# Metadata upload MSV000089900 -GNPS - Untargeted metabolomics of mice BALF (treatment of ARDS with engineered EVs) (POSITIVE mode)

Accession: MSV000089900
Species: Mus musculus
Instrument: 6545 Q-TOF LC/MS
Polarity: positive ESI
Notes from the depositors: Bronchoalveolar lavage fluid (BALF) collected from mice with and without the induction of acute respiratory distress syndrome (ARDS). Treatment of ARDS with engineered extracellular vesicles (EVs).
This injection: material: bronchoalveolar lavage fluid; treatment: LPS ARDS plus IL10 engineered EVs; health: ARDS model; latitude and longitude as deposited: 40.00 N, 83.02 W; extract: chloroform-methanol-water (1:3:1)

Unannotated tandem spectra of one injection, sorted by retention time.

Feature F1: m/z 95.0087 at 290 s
S, above 30% of base peak | 95.0089
M, 5-30% | 92.9919 / 76.9982 / 74.9996
W, below 5% | 76.9266 / 67.0519 / 60.9886

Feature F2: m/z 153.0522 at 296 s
S, above 30% of base peak | 120.9538 / 116.9299 / 104.9572 / 93.0132 / 88.9528 / 84.9602 / 74.9981
M, 5-30% | 135.0208 / 122.9666 / 121.0036 / 120.9714 / 120.9290 / 116.9616 / 109.0638 / 109.0457 / 107.0259 / 102.9952 / 102.9474 / 90.9927 / 89.0169 / 58.9598 / 57.0704
W, below 5% | 122.1050 / 107.0552 / 84.9945 / 60.9839

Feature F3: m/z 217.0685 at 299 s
S, above 30% of base peak | 199.0571 / 198.9834 / 198.9319 / 185.0796 / 184.9597 / 162.9691 / 152.9010 / 84.9587
M, 5-30% | 202.9761 / 199.9277 / 199.1156 / 189.0133 / 186.9690 / 185.0110 / 184.8283 / 180.9204 / 178.9710 / 171.0295 / 170.9433 / 170.9198 / 167.9447 / 167.0003 / 156.8898 / 152.9853 / 142.9073 / 142.1555 / 141.0541 / 136.9289 / 134.9099 / 122.9629 / 120.9863 / 112.9889 / 104.9596 / 56.9603 / 51.9396
W, below 5% | 153.0118

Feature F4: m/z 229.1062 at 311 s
S, above 30% of base peak | 229.1058
M, 5-30% | 220.8967 / 220.8693 / 218.8695 / 196.9508 / 192.9912 / 178.9743 / 178.9322 / 167.8991 / 159.0757 / 157.9057 / 155.9548 / 155.1178 / 152.8654 / 149.9155 / 135.0322 / 104.0703 / 84.9569 / 59.0718
W, below 5% | 220.9353 / 210.9274 / 197.0794 / 193.0283 / 192.2132 / 163.0451 / 155.9922 / 155.1686 / 151.0752 / 137.0515 / 135.9393 / 130.1159 / 124.9944

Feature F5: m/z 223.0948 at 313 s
S, above 30% of base peak | 223.0933
M, 5-30% | 205.0404 / 204.9204 / 190.9582 / 190.9392 / 190.8759 / 173.0526 / 133.0459 / 128.9387 / 125.0201 / 120.0791 / 116.9814 / 98.9834 / 73.0296 / 60.9548
W, below 5% | 205.0821 / 186.8217 / 184.9597 / 164.9418 / 142.9312 / 133.1019 / 133.0852

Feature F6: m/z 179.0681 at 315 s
S, above 30% of base peak | 132.9008 / 131.0083 / 116.9924 / 114.9866
M, 5-30% | 179.0711 / 160.9749 / 160.9362 / 148.9642 / 133.0994 / 118.9879 / 116.9459 / 100.9340 / 96.9934 / 88.9782 / 83.0102 / 79.9956
W, below 5% | 132.9463

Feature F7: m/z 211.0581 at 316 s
S, above 30% of base peak | 211.0578 / 192.9395 / 84.9600 / 80.9474
M, 5-30% | 201.1518 / 192.1582 / 192.1383 / 183.9274 / 174.9610 / 164.9686 / 148.9681 / 112.9900 / 68.9814 / 56.9638
W, below 5% | 183.9874 / 183.9619 / 146.9559 / 80.9775

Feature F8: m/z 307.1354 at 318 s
S, above 30% of base peak | 307.1377 / 275.1099
M, 5-30% | 289.1219 / 270.9113 / 264.8631 / 257.1006 / 256.8557 / 252.9398 / 243.8528 / 242.9221 / 220.8808 / 217.0634 / 212.9775 / 199.9016 / 194.8624 / 185.0786 / 182.0647 / 178.8808 / 174.8746 / 127.0340 / 124.9907 / 96.0169 / 68.9923 / 58.0673
W, below 5% | 288.9019 / 270.9581 / 248.8829 / 233.9277 / 232.8494 / 231.8851 / 211.0383 / 201.0096 / 196.8662 / 180.8754 / 143.0372 / 130.0514

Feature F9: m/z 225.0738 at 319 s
S, above 30% of base peak | 225.0739 / 192.9400 / 157.0161 / 84.9605
M, 5-30% | 187.1071 / 183.9131 / 180.8976 / 178.9466 / 178.8759 / 172.9353 / 171.9622 / 170.9364 / 165.0617 / 160.9816 / 160.9384 / 157.0518 / 156.9531 / 145.0284 / 145.0129 / 132.8811 / 129.0202 / 98.0932 / 95.0502 / 91.0814 / 89.0596
W, below 5% | 178.9759 / 85.0094

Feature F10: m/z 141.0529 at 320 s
S, above 30% of base peak | 123.9872 / 122.9410 / 108.9519 / 95.0502 / 79.0547 / 79.0135 / 76.9275 / 56.9626
M, 5-30% | 139.0034 / 134.9423 / 117.9283 / 112.0822 / 95.0773 / 95.0286 / 68.9985
W, below 5% | 95.0933 / 74.0882

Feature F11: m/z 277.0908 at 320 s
S, above 30% of base peak | 259.1157 / 245.0986 / 83.0108 / 52.9997
M, 5-30% | 240.9154 / 232.1339 / 229.0684 / 226.9005 / 218.8660 / 213.0744 / 212.8504 / 208.9283 / 201.8873 / 194.9050 / 185.0452 / 181.9755 / 165.0891 / 157.0464 / 150.0581 / 112.0490 / 97.0243 / 84.9561 / 68.9936 / 67.0133
W, below 5% | 232.9542 / 230.2254 / 218.1049 / 198.9838 / 195.0472 / 173.0870 / 168.9789 / 145.0161 / 141.0234 / 98.0318 / 90.9751 / 53.0255

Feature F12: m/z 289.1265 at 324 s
S, above 30% of base peak | 289.1263
M, 5-30% | 257.1021 / 252.9078 / 250.9121 / 243.0290 / 235.8858 / 234.9282 / 224.9050 / 220.8797 / 206.9093 / 188.8552 / 183.9405 / 97.0051
W, below 5% | 270.9552 / 270.9099 / 257.9874 / 252.9713 / 252.8596 / 244.9206 / 242.8754 / 239.9382 / 238.9111 / 238.8892 / 235.9286 / 228.9301 / 224.9382 / 206.8878 / 185.0356 / 169.0185 / 138.0544 / 80.9493

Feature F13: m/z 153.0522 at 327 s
S, above 30% of base peak | 135.0193 / 122.9673 / 104.9580 / 90.9923 / 88.9522 / 83.0501
M, 5-30% | 134.9394 / 134.9124 / 121.0041 / 120.9489 / 105.0118 / 56.9647
W, below 5% | 102.9446 / 91.0314 / 88.9841 / 83.0935 / 83.0797

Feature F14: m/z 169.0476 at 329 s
S, above 30% of base peak | 136.9306 / 119.0089
M, 5-30% | 151.0051 / 118.9183 / 82.9992
W, below 5% | 136.9745 / 133.0217 / 108.9764 / 103.0096 / 90.9462

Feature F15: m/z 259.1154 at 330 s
S, above 30% of base peak | 259.1181 / 222.9150 / 222.8675 / 208.9066 / 206.8819 / 194.9082 / 188.9848 / 150.9430 / 84.9610
M, 5-30% | 240.9350 / 228.9320 / 227.0883 / 213.0786 / 213.0400 / 212.9153 / 203.8634 / 198.1218 / 196.8911 / 194.8602 / 191.8624 / 190.9774 / 183.0278 / 180.9742 / 165.0950 / 164.9275 / 158.9974 / 155.8880 / 130.8900 / 96.9350 / 84.9953 / 82.9421 / 80.9440
W, below 5% | 240.9998 / 189.0227 / 155.0042 / 120.9899

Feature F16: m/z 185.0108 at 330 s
S, above 30% of base peak | 167.0029 / 152.9808 / 136.9837 / 123.0116 / 122.9679 / 120.9545 / 106.9748 / 84.9583 / 80.9458
M, 5-30% | 154.9089 / 152.9074 / 141.0208 / 138.9630 / 138.9296 / 135.0187 / 118.9202 / 116.9314 / 93.0684 / 74.9305 / 56.9635
W, below 5% | 168.0213 / 167.0452 / 138.0707 / 121.0092 / 80.9689

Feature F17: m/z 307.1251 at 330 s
S, above 30% of base peak | 289.1095 / 275.1104 / 257.0987 / 245.0994
M, 5-30% | 270.9950 / 260.8801 / 251.9037 / 250.9056 / 243.8572 / 242.9211 / 240.9619 / 236.9238 / 233.0734 / 232.9136 / 220.8852 / 217.0240 / 215.0257 / 213.0731 / 204.9074 / 189.0323 / 171.0258 / 169.8929 / 155.0298 / 142.9208 / 98.9743 / 98.0143 / 83.0069
W, below 5% | 288.9428 / 274.9640 / 270.9680 / 243.0375 / 215.0896 / 210.8564 / 181.0538 / 111.0400 / 96.0181

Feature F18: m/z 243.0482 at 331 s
S, above 30% of base peak | 206.9244 / 84.9593
M, 5-30% | 243.0467 / 210.9479 / 207.1551 / 206.8902 / 198.8466 / 192.9395 / 188.9288 / 183.1000 / 183.0161 / 182.8865 / 178.9016 / 169.1318 / 166.9432 / 160.9047 / 155.0152 / 134.9408 / 88.9780 / 85.0116
W, below 5% | 211.0230 / 207.1339 / 206.9938 / 197.1588 / 192.9913 / 180.9541 / 97.0256 / 86.9633

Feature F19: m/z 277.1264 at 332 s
S, above 30% of base peak | 277.1262 / 259.1134
M, 5-30% | 259.0800 / 246.0990 / 245.1010 / 240.8817 / 230.9201 / 224.9368 / 215.9464 / 213.0757 / 201.0729 / 171.0589 / 162.9335 / 124.9916 / 98.9761 / 82.0757
W, below 5% | 246.1352 / 244.8948 / 243.0867 / 241.1785 / 240.9513 / 228.0003 / 226.9466 / 185.0448 / 164.9850 / 150.9692 / 84.9562

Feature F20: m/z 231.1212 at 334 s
S, above 30% of base peak | 231.1203 / 198.9393 / 182.9328 / 166.9618 / 84.9607
M, 5-30% | 213.0790 / 212.9464 / 202.9250 / 194.9036 / 180.9741 / 180.8816 / 174.8747 / 173.8976 / 167.1126 / 167.0005 / 166.9341 / 154.9307 / 150.9644 / 142.0112 / 138.9612 / 124.9911 / 123.0096 / 116.0712 / 111.0815 / 106.9709
W, below 5% | 199.0960 / 198.9881 / 181.0204 / 154.8631 / 150.9810 / 120.9503 / 84.9945 / 74.9406

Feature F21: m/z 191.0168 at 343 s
S, above 30% of base peak | 170.9336 / 154.9753 / 140.9494 / 131.0112 / 129.9334 / 128.9637 / 88.9700 / 84.9567 / 56.9633
M, 5-30% | 172.9727 / 172.9367 / 155.9805 / 154.9563 / 154.9045 / 148.1138 / 144.9591 / 129.9171 / 128.9453 / 120.9295 / 113.0558 / 100.9496 / 98.9761 / 82.9376
W, below 5% | 185.1730 / 84.9913

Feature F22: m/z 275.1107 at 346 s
S, above 30% of base peak | 275.1089 / 243.0838 / 145.0168
M, 5-30% | 256.9265 / 208.0984 / 206.9361 / 189.0464 / 178.8793 / 171.0309 / 162.9142 / 100.9896
W, below 5% | 259.7306 / 257.0993 / 243.8568 / 243.2404 / 243.0325 / 242.9133 / 238.9272 / 238.8707 / 217.0988 / 210.9049 / 204.9003 / 167.0637 / 157.0183 / 56.9627

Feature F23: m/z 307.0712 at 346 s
S, above 30% of base peak | 233.0699
M, 5-30% | 307.0715 / 275.1102 / 275.0858 / 257.0989 / 232.9106 / 189.0439 / 145.0184 / 111.0783 / 100.9911
W, below 5% | 289.1284 / 279.0700 / 270.9391 / 255.8772 / 250.9020 / 245.0963 / 238.8899 / 235.8776 / 235.8594 / 234.0750 / 210.9722 / 202.9447 / 201.0731 / 197.8922 / 172.0771 / 157.0488 / 155.0308 / 106.9595 / 56.9632

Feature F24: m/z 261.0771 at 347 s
S, above 30% of base peak | 243.0845 / 229.1050 / 210.9980 / 127.0225 / 84.9570
M, 5-30% | 242.8971 / 225.0153 / 224.8734 / 212.9370 / 211.9000 / 210.9675 / 210.9239 / 208.2458 / 196.9896 / 196.7928 / 160.0997 / 129.0201 / 109.0141 / 82.9469 / 70.0634 / 60.0619
W, below 5% | 230.8623 / 196.8614 / 160.9177 / 109.0419 / 85.0030

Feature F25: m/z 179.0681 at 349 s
S, above 30% of base peak | 161.0240 / 155.9354 / 147.0046 / 142.9556 / 135.0137 / 132.9880 / 131.0071 / 116.9928 / 104.9922 / 100.9310 / 88.9675 / 84.9578 / 78.9237 / 60.9593
M, 5-30% | 160.9401 / 156.0009 / 148.9625 / 134.8967 / 132.8951 / 118.9841 / 118.9167 / 117.0240 / 114.9865 / 104.9550 / 101.0090 / 100.9718 / 100.0345 / 89.0603 / 76.9275 / 74.9308
W, below 5% | 131.0301 / 105.0209 / 87.0151

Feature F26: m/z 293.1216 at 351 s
S, above 30% of base peak | 275.1108 / 245.0985
M, 5-30% | 261.1214 / 245.0687 / 243.0835 / 242.8671 / 219.9095 / 219.0960 / 217.1067 / 210.9725 / 203.0604 / 201.0735 / 84.9570
W, below 5% | 277.1914 / 264.0213 / 261.9019 / 256.9515 / 247.0890 / 247.0362 / 245.9668 / 245.8034 / 243.9442 / 242.9365 / 242.9080 / 232.9169 / 229.0203 / 225.9077 / 219.9398 / 199.0915 / 181.0495 / 169.0405 / 157.0488 / 140.9147 / 136.0731

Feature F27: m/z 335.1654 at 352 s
S, above 30% of base peak | 335.1677 / 303.1401
M, 5-30% | 270.8952 / 259.1149
W, below 5% | 327.1801 / 317.1367 / 317.1104 / 317.0699 / 303.3726 / 298.9279 / 298.7978 / 293.1638 / 289.0599 / 285.1048 / 281.8139 / 280.8956 / 280.8597 / 271.0802 / 264.8581 / 260.1183 / 257.9511 / 249.8830 / 246.8956 / 245.1031 / 242.8667 / 239.8718 / 233.1055 / 225.8986 / 215.0121 / 206.1208 / 204.8908 / 197.0964 / 189.0417 / 188.8577 / 113.0187 / 66.9796

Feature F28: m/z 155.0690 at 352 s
S, above 30% of base peak | 118.9209 / 95.0087
M, 5-30% | 136.9736 / 136.9293 / 124.9640 / 123.0025 / 119.0096 / 109.0649 / 108.9769 / 106.9528 / 100.9529 / 94.9357 / 92.9909 / 90.9029 / 84.9602 / 76.9972 / 76.9273 / 75.0023 / 64.9967 / 56.9917
W, below 5% | 145.0120 / 138.9461 / 122.9215 / 111.9165 / 104.9551 / 102.9991 / 95.0469 / 92.8977 / 90.9777 / 78.9820 / 74.9281 / 68.9800

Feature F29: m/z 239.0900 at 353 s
S, above 30% of base peak | 239.0887 / 143.0405 / 132.8821 / 112.9237 / 58.9580
M, 5-30% | 221.0757 / 221.0380 / 220.9047 / 210.9676 / 206.7916 / 200.8958 / 192.9655 / 188.9032 / 188.8226 / 186.9263 / 182.9070 / 179.1181 / 179.0635 / 177.0864 / 174.9536 / 171.0304 / 166.9559 / 162.9482 / 160.9374 / 149.0274 / 136.0249 / 84.9602 / 80.9460
W, below 5% | 188.8557 / 160.9869 / 143.0851 / 134.9025 / 132.9256 / 112.9516 / 82.9409 / 58.9974

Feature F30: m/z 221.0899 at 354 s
S, above 30% of base peak | 202.9926 / 200.8786 / 193.8988 / 188.9201 / 162.9454 / 162.8687 / 160.9576 / 152.9050 / 136.9319 / 134.9412 / 122.9662 / 120.9540 / 100.9935 / 90.9755
M, 5-30% | 203.0132 / 188.9510 / 158.0455 / 147.0547 / 140.9359 / 95.0197 / 59.0551
W, below 5% | 203.0324 / 149.9069 / 136.9949 / 121.0108 / 84.9656

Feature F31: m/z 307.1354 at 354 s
S, above 30% of base peak | 307.1374 / 275.1093 / 257.1004
M, 5-30% | 289.1268 / 289.0949 / 288.9036 / 274.9290 / 270.8994 / 268.9539 / 259.0779 / 258.0819 / 257.8862 / 251.8512 / 245.9071 / 245.8325 / 242.9677 / 242.8784 / 239.9328 / 233.0703 / 229.0742 / 227.9007 / 220.8838 / 213.0754 / 209.0350 / 207.0559 / 206.8982 / 185.0921 / 185.0728 / 175.9103 / 174.8978 / 150.9264 / 142.0609 / 118.9253 / 84.9623 / 84.0176
W, below 5% | 148.9472

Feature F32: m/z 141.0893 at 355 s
S, above 30% of base peak | 122.9153 / 76.9273 / 55.0174
M, 5-30% | 136.9720 / 122.9443 / 122.8738 / 118.9184 / 109.0241 / 96.9988 / 86.0198 / 82.9786

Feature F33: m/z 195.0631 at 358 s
S, above 30% of base peak | 84.9594
M, 5-30% | 195.0632 / 177.0318 / 163.0173 / 149.0961 / 147.0194 / 130.9469 / 72.9860
W, below 5% | 182.8814 / 163.0540 / 162.9475 / 158.9577 / 153.9250 / 150.1711 / 148.9563 / 118.9464 / 95.0863 / 86.0368

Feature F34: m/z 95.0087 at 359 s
S, above 30% of base peak | 95.0086
M, 5-30% | 76.9968 / 62.9786
W, below 5% | 92.9914 / 75.0021 / 63.9619 / 60.0838

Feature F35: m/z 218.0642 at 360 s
S, above 30% of base peak | 189.8942 / 184.9247 / 112.0501 / 111.9415 / 83.0105 / 52.9993
M, 5-30% | 199.9405 / 199.9254 / 187.0042 / 186.8273 / 185.9610 / 168.9868 / 146.9020 / 139.9849 / 132.0432 / 125.9704 / 101.0557 / 99.0804 / 97.0281 / 95.9458 / 84.9618 / 73.0272 / 60.0892 / 60.0790
W, below 5% | 189.9459 / 184.9887 / 150.9722 / 134.9142 / 111.9974 / 111.9754 / 53.0306

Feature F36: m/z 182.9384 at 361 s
S, above 30% of base peak | 182.9360 / 136.9307
M, 5-30% | 165.0825 / 165.0523 / 165.0162 / 164.9706 / 164.9276 / 164.9151 / 150.9469 / 150.9254 / 144.9776 / 136.9787
W, below 5% | 164.9955 / 151.0023 / 132.8891 / 115.9708

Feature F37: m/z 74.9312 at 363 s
S, above 30% of base peak | 74.9312
M, 5-30% | 65.9760
W, below 5% | 60.9838

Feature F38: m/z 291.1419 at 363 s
S, above 30% of base peak | 291.1399 / 259.1170
M, 5-30% | 273.1277 / 262.8982 / 245.0751 / 226.9090 / 222.8739 / 215.0813 / 199.0916 / 198.9370 / 198.8811 / 194.8824 / 190.0452 / 189.0444 / 171.0674 / 125.0021 / 84.9597
W, below 5% | 273.0932 / 262.9276 / 261.0539 / 260.9742 / 260.0666 / 259.9431 / 242.9257 / 218.0480 / 215.1025 / 202.8896 / 199.1303 / 171.1056

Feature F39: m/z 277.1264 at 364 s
S, above 30% of base peak | 259.1146 / 245.8758 / 245.0866 / 229.0670 / 226.9229 / 226.8511 / 220.0364 / 209.0440 / 208.8937 / 203.0601 / 201.8819 / 194.8620 / 189.0190 / 171.0623 / 155.0700 / 145.0163 / 142.0616 / 124.9878 / 110.0349 / 84.9600 / 83.0121
M, 5-30% | 246.1685 / 244.9214 / 241.0646 / 226.9643 / 217.8830 / 215.0856 / 212.9153 / 200.1029 / 185.0469 / 183.0622 / 168.8648 / 162.9416 / 98.0320 / 61.0395 / 58.9601

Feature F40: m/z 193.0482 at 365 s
S, above 30% of base peak | 180.9526 / 142.9272 / 132.9902 / 84.9603
M, 5-30% | 187.9875 / 175.0954 / 174.9728 / 174.9391 / 172.9307 / 165.0972 / 161.9559 / 146.9694 / 118.9104 / 116.9609 / 116.9046 / 107.0886 / 74.9310 / 59.0475
W, below 5% | 175.0276 / 167.8862 / 154.9653 / 91.0580
